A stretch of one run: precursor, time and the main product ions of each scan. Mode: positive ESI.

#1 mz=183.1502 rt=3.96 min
Medium (10-40%): [94.915 97.967 109.099 113.962 125.030 125.986 141.055 141.923 160.974 162.007]
Large (40-100%): [84.964 141.958 141.982 142.960 156.141 159.969 173.048 183.148]

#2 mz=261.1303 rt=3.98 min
Medium (10-40%): [139.039 143.110 162.007 180.016 186.114 197.007 204.035 215.007 218.949 220.026 220.906 238.031 240.045 250.129 251.082 254.845]
Large (40-100%): [97.996 261.133]

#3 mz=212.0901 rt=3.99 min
Small (0-10%): [162.154]
Medium (10-40%): [146.105 158.071 162.002 173.019 181.013 196.132 197.150]
Large (40-100%): [97.988 105.034 108.942 116.006 125.986 130.087 143.995 167.062 195.133 212.091]

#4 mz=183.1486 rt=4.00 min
Medium (10-40%): [116.000 141.921 143.999 157.145 160.072 160.973 161.908 166.092 180.018 183.151]
Large (40-100%): [84.966 97.969 101.950 113.962 156.145 159.968 167.136 177.983]

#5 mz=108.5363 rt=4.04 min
Medium (10-40%): [96.009]
Large (40-100%): [87.004 97.030 98.014 99.012 105.063 105.953]

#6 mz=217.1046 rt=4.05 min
Medium (10-40%): [97.994 99.960 105.035 130.979 151.977 155.011 155.036 160.062 162.050 176.105 177.033 182.992 188.998 193.004 199.962 204.125 211.820]
Large (40-100%): [217.106]

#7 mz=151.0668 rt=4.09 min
Small (0-10%): [78.076]
Medium (10-40%): [114.980]
Large (40-100%): [128.024 131.977 132.001 133.972 134.979 138.965 139.040 140.060 149.063]

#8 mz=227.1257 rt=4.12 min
Medium (10-40%): [85.963 97.988 99.966 105.034 125.976 143.993 144.100 153.096 164.978 178.998 183.021 185.101 187.963 197.010 203.103 210.162 212.037]
Large (40-100%): [227.125]

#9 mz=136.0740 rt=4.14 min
Medium (10-40%): [94.067 98.988 106.045 113.036 134.057]
Large (40-100%): [136.074]

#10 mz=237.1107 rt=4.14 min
Small (0-10%): [163.021 229.001]
Medium (10-40%): [124.031 125.036 140.998 147.063 162.009 163.077 167.115 177.030 183.037 195.942 196.934 196.987 197.119 214.039]
Large (40-100%): [109.099 237.110]

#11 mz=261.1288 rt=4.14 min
Small (0-10%): [189.925 241.985]
Medium (10-40%): [143.997 149.990 162.007 175.984 186.108 200.987 203.007 222.006 231.185 256.957 259.096]
Large (40-100%): [261.129]

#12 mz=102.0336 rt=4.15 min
Small (0-10%): [82.027 84.958 100.043]
Medium (10-40%): [91.025 97.029 98.027 99.916]
Large (40-100%): [79.017 88.024]

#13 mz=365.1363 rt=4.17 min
Large (40-100%): [84.056 134.089 136.065 144.002 180.878 180.985 196.940 204.056 210.078 232.077 254.103 256.896 273.918 274.922 298.867 342.091 352.423 360.297]

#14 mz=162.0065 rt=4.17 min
Medium (10-40%): [115.967 122.152 129.050 144.000 149.978 160.001]
Large (40-100%): [101.034 125.992 138.989 139.982 143.955 151.041 159.981 160.079]

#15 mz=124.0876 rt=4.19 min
Medium (10-40%): [116.002]
Large (40-100%): [124.086]

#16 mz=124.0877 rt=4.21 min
Medium (10-40%): [91.018]
Large (40-100%): [124.088]

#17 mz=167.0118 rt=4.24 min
Medium (10-40%): [97.067 97.994 140.953 143.997 148.017 150.095 162.002]
Large (40-100%): [84.958 86.072 102.970 124.086 125.989 126.951 130.968 142.969 145.033 150.063 155.058]

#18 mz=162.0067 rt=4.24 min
Medium (10-40%): [116.968 127.968 128.051 143.993 150.090]
Large (40-100%): [84.957 101.056 101.948 107.048 107.061 115.961 134.009 139.980 149.968]

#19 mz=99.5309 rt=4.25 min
Medium (10-40%): [98.017]
Large (40-100%): [88.025 97.027]

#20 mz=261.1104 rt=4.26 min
Small (0-10%): [178.998 183.823 238.942]
Medium (10-40%): [84.961 105.071 139.071 186.105 203.035 214.161 220.052 221.047 244.087 245.773]
Large (40-100%): [114.087 119.047 181.981 259.182 261.112]

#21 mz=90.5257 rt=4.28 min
Medium (10-40%): [81.526]
Large (40-100%): [79.021 79.520 88.023 88.529]

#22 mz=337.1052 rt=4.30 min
Small (0-10%): [322.069]
Medium (10-40%): [117.067 151.095 186.114 224.973 225.000 245.051 247.078 277.964 293.189 295.936 311.903 314.003 317.798 319.871 321.224 335.118]
Large (40-100%): [337.108]

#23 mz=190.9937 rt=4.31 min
Medium (10-40%): [119.076 121.968 128.878 133.986 139.979 149.973 160.963 160.989 163.125 166.979 167.038 167.954 172.993 173.105 187.786]
Large (40-100%): [91.056 119.050 167.978]

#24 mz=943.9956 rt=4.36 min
Medium (10-40%): [301.917 351.156 394.423 504.730 648.703 734.014 765.390 859.047]
Large (40-100%): [175.109 214.124 266.136 299.029 307.198 466.991 529.994 571.498 712.780 943.991]

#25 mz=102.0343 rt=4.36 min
Small (0-10%): [79.085 90.999]
Medium (10-40%): [82.018 99.024 102.034]
Large (40-100%): [79.017 88.024 97.029]

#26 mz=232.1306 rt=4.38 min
Medium (10-40%): [87.043 141.963 197.155 214.007]
Large (40-100%): [88.045 105.036 141.050 144.002 148.937 163.028 172.101 176.937 180.023 190.868 192.978 209.062 220.032 226.014]

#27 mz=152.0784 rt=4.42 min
Medium (10-40%): [92.024 96.026 120.012 129.034 131.150 133.975 149.885]
Large (40-100%): [97.989 108.082 120.036 120.058 126.028 129.066 138.020 141.076]

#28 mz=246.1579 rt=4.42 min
Medium (10-40%): [83.086 84.044 105.034 141.019 146.035 153.125 186.108 186.926 188.120 192.076 202.990 203.100 205.032 207.061 227.188 236.918]
Large (40-100%): [82.027 187.123]

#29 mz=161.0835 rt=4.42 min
Small (0-10%): [155.036]
Medium (10-40%): [84.957 100.986 101.950 117.047 121.967 138.982 139.942 142.060 143.967]
Large (40-100%): [97.027 97.992 139.984 144.000 150.075]

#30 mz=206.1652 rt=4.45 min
Medium (10-40%): [96.079 100.998 101.060 125.985 133.873 138.126 139.130 141.982 143.107 144.048 150.069 165.144 195.008 201.161 201.190]
Large (40-100%): [111.118 183.148 196.098]

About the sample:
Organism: Pan troglodytes
Acquired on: maXis
Preparation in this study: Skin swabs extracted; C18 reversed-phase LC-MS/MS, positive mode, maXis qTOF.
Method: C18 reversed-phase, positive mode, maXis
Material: skin swab
Dataset: Skin of the Hadza - C18-LC-MS/MS Positive Polarity
Repository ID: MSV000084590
